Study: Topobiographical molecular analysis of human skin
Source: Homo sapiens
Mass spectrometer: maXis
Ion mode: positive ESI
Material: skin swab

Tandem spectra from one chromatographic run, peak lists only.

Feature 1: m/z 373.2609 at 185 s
LARGE (>25%): 193.1598 211.1692. MEDIUM (5-25%): 109.0998 119.0851 135.1172 175.1483 179.0700 212.1720. SMALL (<5%): 95.0847 97.0265 107.0860 121.1024 133.1022 137.0977 151.1096 176.1517 194.1600 209.1555.

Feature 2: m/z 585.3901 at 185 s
LARGE (>25%): 147.0474 189.0929 191.0737 583.3305. MEDIUM (5-25%): 103.0192 145.0659 148.0499 165.0598 166.0595 177.1087 190.0922 192.0671 233.1191 235.0985 269.1301 279.1246 323.1485 482.1815.

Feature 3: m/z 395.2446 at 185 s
LARGE (>25%): 113.0299 122.0753 124.0581 162.1278 185.1129 189.0985 215.0985 220.9343 237.0029 245.0650 290.1010 293.1431 310.0811 313.6694 330.2096 379.1638 384.1422 393.1828.

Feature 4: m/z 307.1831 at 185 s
LARGE (>25%): 95.0509 107.0881 119.0518 120.0191 125.0922 147.9830 155.1047 158.0927 169.1217 175.1114 181.0837 188.0712 220.0191 228.0657 267.1572 271.1201 302.1917 305.1364.

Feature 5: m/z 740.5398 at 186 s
LARGE (>25%): 723.4394 724.4388. MEDIUM (5-25%): 133.0843 177.1131 267.1569 337.0996 373.2249 397.2394 429.1862 435.2415 488.0795 511.6051 564.1690 609.1230 663.2872 670.6431 708.5754 725.4497.

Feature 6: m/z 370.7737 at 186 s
LARGE (>25%): 133.0856 211.1692 221.1389 243.1501 362.2203 362.7210. MEDIUM (5-25%): 166.0900 177.1108 188.1003 199.1265 208.1293 210.1146 212.1753 232.1316 265.1620 276.1520 363.2273 369.2206.

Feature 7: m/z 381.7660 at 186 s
LARGE (>25%): 370.7331 373.2137 373.7100. MEDIUM (5-25%): 133.0874 177.1123 196.0880 210.1172 233.0646 303.1148 320.1744 362.2222 362.7236 363.2271 371.2303 374.2126 374.7160 379.1695 379.2107.

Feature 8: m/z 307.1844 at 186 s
LARGE (>25%): 97.0949 139.0076 142.0740 147.0809 155.1144 159.0790 185.0972 205.1389 211.0700 215.1012 219.1027 240.1133 241.1187 247.0701 251.0202 298.1200 304.8098 305.1418.

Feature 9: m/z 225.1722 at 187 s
LARGE (>25%): 207.1376. MEDIUM (5-25%): 109.0994 121.1031 123.0797 125.0960 137.0952 147.0781 147.1110 149.0969 151.1143 155.1075 167.1036 173.1334 189.1262 191.1459 207.0359 208.1422 209.1529.

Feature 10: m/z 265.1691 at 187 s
LARGE (>25%): 97.0656 99.0441 107.0520 119.0843 173.1124 189.1276 209.1154 210.1268 220.1723 225.8370 229.1474 233.0920 235.0570 241.0076 246.1353 247.1576 249.1461 263.1257.

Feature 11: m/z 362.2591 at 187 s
LARGE (>25%): 105.0330 163.0755 326.2308. MEDIUM (5-25%): 95.0857 141.0710 155.1000 164.0804 167.0683 196.9641 221.1399 243.1506 309.2061 325.1994 327.2331 343.1558 344.1592 344.2441 357.1546.

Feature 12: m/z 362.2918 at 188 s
LARGE (>25%): 105.0335 163.0760 251.2038 308.2254 326.2327. MEDIUM (5-25%): 106.0417 149.1316 153.0933 161.0941 164.0776 181.0998 183.0609 189.1653 215.0693 230.1433 233.1892 309.2205 345.1763.
